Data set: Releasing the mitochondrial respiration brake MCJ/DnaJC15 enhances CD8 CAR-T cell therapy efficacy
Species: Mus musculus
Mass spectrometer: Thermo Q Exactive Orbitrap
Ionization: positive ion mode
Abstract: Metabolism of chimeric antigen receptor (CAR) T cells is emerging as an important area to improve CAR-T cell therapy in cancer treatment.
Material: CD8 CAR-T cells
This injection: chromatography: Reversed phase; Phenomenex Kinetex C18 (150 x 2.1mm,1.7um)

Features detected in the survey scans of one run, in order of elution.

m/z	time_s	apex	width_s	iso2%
416.937	34	5.5e5	2	-
563.870	34	5.4e5	3	-
434.255	34	5.1e5	2	-
408.572	34	4.8e5	2	-
469.583	34	4.4e5	1	-
410.933	34	3.3e5	1	-
429.911	34	8.1e5	2	-
382.575	34	8.1e5	2	-
398.927	34	8.0e5	2	-
383.921	34	3.3e5	1	-
379.247	34	4.4e5	2	-
433.239	35	8.9e5	2	-
398.438	35	8.1e5	4	-
555.891	35	7.8e5	2	-
400.927	35	7.6e5	3	-
449.904	35	6.4e5	2	-
442.896	35	1.1e6	4	-
463.929	35	1.1e6	4	-
472.910	35	7.2e5	4	-
453.919	35	6.0e5	2	-
144.037	36	1.2e6	2	-
449.412	36	1.2e6	4	-
292.925	36	1.0e6	4	-
345.917	36	1.0e6	4	-
122.028	36	1.0e6	4	-
395.936	36	9.3e5	5	-
119.040	36	8.6e5	4	-
478.917	36	8.6e5	4	-
638.873	36	8.3e5	2	-
410.417	36	7.6e5	1	-
467.423	36	6.6e5	2	-
467.916	36	6.0e5	2	-
300.645	36	5.2e5	3	-
446.439	36	3.8e5	1	-
428.428	36	1.0e6	3	-
188.050	36	9.0e5	5	-
580.889	36	8.9e5	3	-
200.766	36	7.5e5	3	-
497.907	36	7.5e5	4	-
340.955	36	7.4e5	2	-
